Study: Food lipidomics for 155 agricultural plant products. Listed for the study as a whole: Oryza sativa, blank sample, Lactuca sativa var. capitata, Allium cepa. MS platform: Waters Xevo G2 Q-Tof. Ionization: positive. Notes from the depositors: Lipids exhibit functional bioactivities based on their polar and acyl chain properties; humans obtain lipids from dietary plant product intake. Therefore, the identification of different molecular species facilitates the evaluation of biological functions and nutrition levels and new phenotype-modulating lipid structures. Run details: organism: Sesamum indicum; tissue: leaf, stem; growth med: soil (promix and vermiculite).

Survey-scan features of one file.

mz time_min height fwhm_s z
940.903 11.20 6.1e2 7 1
536.437 11.20 4.2e2 5 -
102.091 11.20 2.7e2 1 -
392.291 11.20 4.5e2 4 -
199.165 11.20 3.4e2 2 -
450.362 11.21 3.3e2 2 -
391.280 11.22 1.5e3 5 -
190.955 11.22 7.3e2 2 -
114.091 11.22 4.3e2 2 -
114.095 11.22 4.7e2 5 -
155.116 11.22 4.0e2 2 -
111.115 11.23 3.4e2 1 -
149.025 11.24 6.8e2 8 -
171.152 11.24 3.3e2 1 -
872.556 11.24 1.0e3 3 -
158.153 11.24 3.2e2 3 -
1007.912 11.25 9.8e2 2 -
1008.903 11.25 7.2e2 2 -
188.960 11.26 7.0e2 4 -
427.375 11.26 4.4e2 4 -
982.933 11.26 3.8e2 1 -
155.120 11.27 3.9e2 2 -
915.515 11.27 3.0e2 2 -
714.497 11.28 3.2e2 1 -
151.126 11.28 3.7e2 4 -
338.344 11.28 3.7e2 1 -
1047.927 11.29 7.3e2 1 -
1009.904 11.29 6.6e2 2 -
873.532 11.29 2.8e2 1 -
391.286 11.29 1.2e3 2 -
1032.898 11.29 3.6e2 1 -
167.034 11.30 3.1e2 3 -
125.109 11.30 3.7e2 6 -
1098.770 11.30 3.3e2 7 -
129.103 11.30 3.0e2 6 -
149.024 11.31 7.6e2 10 -
1049.945 11.31 7.0e2 2 -
890.868 11.31 6.2e2 2 -
1095.762 11.31 4.4e2 2 -
1035.928 11.31 2.7e2 2 -
301.210 11.31 3.0e2 2 -
873.576 11.32 3.0e2 5 -
757.553 11.32 2.9e2 2 -
338.336 11.32 2.9e2 6 -
1048.934 11.32 1.3e3 6 -
147.932 11.32 9.6e2 9 -
111.092 11.32 9.2e2 5 -
1097.779 11.32 3.8e2 5 -
427.368 11.32 3.3e2 4 -
1096.774 11.32 2.7e2 4 -
1047.912 11.33 1.4e3 4 -
190.957 11.33 7.3e2 4 -
114.092 11.33 4.6e2 3 -
716.507 11.33 3.2e2 2 -
188.957 11.33 8.1e2 5 -
139.124 11.34 4.3e2 3 -
1034.917 11.34 3.7e2 4 -
151.122 11.34 3.7e2 5 -
128.107 11.34 5.4e2 2 -
392.287 11.34 3.7e2 3 -
139.120 11.35 3.9e2 3 -
199.167 11.35 3.2e2 1 -
167.032 11.35 3.1e2 2 -
1096.787 11.35 2.9e2 3 -
890.879 11.35 9.2e2 3 -
301.218 11.36 2.8e2 2 -
147.930 11.36 8.2e2 3 -
171.149 11.36 5.6e2 3 -
111.090 11.37 6.4e2 3 -
1048.910 11.37 6.2e2 2 -
1009.933 11.37 3.3e2 3 -
155.122 11.38 2.9e2 2 -
427.371 11.38 4.5e2 3 -
872.569 11.39 8.6e2 3 -
149.925 11.39 4.5e2 2 -
207.159 11.39 3.3e2 4 -
891.882 11.39 1.3e3 4 -
301.210 11.40 4.2e2 2 -
1096.768 11.40 2.8e2 2 -
183.150 11.40 5.2e2 12 -
1196.086 11.40 4.5e2 3 -
758.557 11.41 4.6e2 4 -
125.107 11.41 5.3e2 2 -
139.128 11.41 3.8e2 2 -
170.130 11.41 9.8e2 4 -
188.960 11.42 6.6e2 2 -
1195.120 11.42 6.5e2 3 -
427.383 11.42 2.9e2 2 -
149.029 11.43 7.1e2 2 -
1283.993 11.43 2.8e2 2 -
1261.118 11.43 4.1e2 2 -
931.909 11.43 3.1e2 2 -
893.535 11.43 2.7e2 3 -
279.159 11.44 3.6e2 2 -
872.578 11.44 9.9e2 8 -
758.572 11.44 4.9e2 2 -
293.180 11.44 4.9e2 1 -
892.869 11.44 3.7e2 4 -
890.890 11.45 1.6e3 5 -
167.036 11.45 4.4e2 5 -
392.289 11.45 3.2e2 4 -
1285.980 11.45 3.1e2 3 -
427.373 11.46 3.2e2 3 -
450.350 11.46 3.0e2 3 -
183.147 11.47 5.4e2 7 -
1287.021 11.47 4.1e2 2 -
155.118 11.47 3.4e2 4 -
891.891 11.48 1.2e3 5 1
111.093 11.48 8.4e2 6 -
114.091 11.48 3.6e2 1 -
871.568 11.49 1.4e3 36 -
147.930 11.49 7.0e2 2 -
875.032 11.49 3.9e2 3 -
891.882 11.51 8.9e2 3 -
279.157 11.51 5.6e2 4 -
876.535 11.51 4.6e2 5 -
151.129 11.51 4.3e2 2 -
188.957 11.51 1.2e3 2 -
171.149 11.51 3.9e2 2 -
338.342 11.51 3.5e2 4 -
167.036 11.51 4.3e2 3 -
942.889 11.52 3.3e2 4 -
690.508 11.52 3.3e2 2 -
875.044 11.53 6.0e2 2 -
190.959 11.53 7.3e2 8 -
301.223 11.53 3.0e2 2 -
129.104 11.54 5.1e2 6 -
877.035 11.54 3.1e2 3 -
690.495 11.54 7.8e2 2 -
427.367 11.54 3.7e2 2 -
875.526 11.54 1.2e3 7 2
873.573 11.55 3.1e2 2 -
151.123 11.56 4.7e2 3 -
207.166 11.57 4.8e2 3 -
427.380 11.57 3.8e2 2 -
875.021 11.57 5.7e2 4 -
1275.125 11.58 3.3e2 1 -
339.349 11.58 3.0e2 1 -
409.378 11.58 2.8e2 3 -
190.962 11.58 6.4e2 5 -
111.097 11.58 4.6e2 2 -
450.354 11.58 4.2e2 2 -
125.109 11.59 7.7e2 1 -
128.111 11.59 5.7e2 2 -
876.032 11.59 5.0e2 3 -
943.910 11.59 2.8e2 3 -
427.372 11.60 5.3e2 2 1
183.151 11.61 8.1e2 4 -
782.570 11.61 3.0e2 3 -
199.172 11.61 3.2e2 3 -
188.960 11.62 5.4e2 5 -
209.084 11.62 3.2e2 5 -
893.525 11.62 3.1e2 7 -
114.096 11.62 3.4e2 4 -
149.935 11.64 8.2e2 5 -
188.963 11.64 5.6e2 4 -
155.120 11.65 3.3e2 3 -
876.525 11.65 2.7e2 2 -
872.561 11.65 6.7e2 5 -
128.113 11.65 5.1e2 2 -
875.511 11.65 4.2e2 2 -
111.093 11.66 4.7e2 2 -
874.508 11.66 4.0e2 3 -
171.151 11.66 4.6e2 5 -
419.316 11.67 6.0e2 2 -
114.093 11.67 5.6e2 4 -
391.285 11.67 1.3e3 8 -
188.959 11.67 6.8e2 3 -
427.386 11.67 3.6e2 2 -
758.555 11.67 3.5e2 3 -
118.088 11.68 4.3e2 2 -
207.166 11.68 2.9e2 2 -
237.185 11.68 3.4e2 1 -
338.339 11.69 3.3e2 3 -
251.193 11.69 2.7e2 2 -
167.035 11.70 5.1e2 1 -
279.154 11.70 3.2e2 3 -
301.224 11.70 3.2e2 2 -
183.151 11.70 5.2e2 2 -
427.379 11.70 4.0e2 3 -
118.088 11.71 4.0e2 2 -
1022.923 11.71 3.0e2 2 -
450.352 11.71 2.7e2 3 -
758.580 11.72 3.6e2 2 -
149.933 11.72 6.4e2 2 -
199.171 11.72 4.8e2 4 -
167.040 11.72 3.4e2 2 -
219.178 11.72 3.0e2 3 -
111.092 11.73 3.4e2 2 -
125.113 11.73 3.4e2 4 -
1023.944 11.73 7.3e2 2 -
893.526 11.74 3.5e2 2 -
111.100 11.74 4.3e2 1 -
391.283 11.75 1.1e3 2 -
796.732 11.75 4.8e2 2 -
114.096 11.75 4.5e2 2 -
207.165 11.75 3.8e2 3 -
392.299 11.75 3.8e2 2 -
155.120 11.75 3.2e2 4 -
1022.958 11.76 1.4e3 6 1
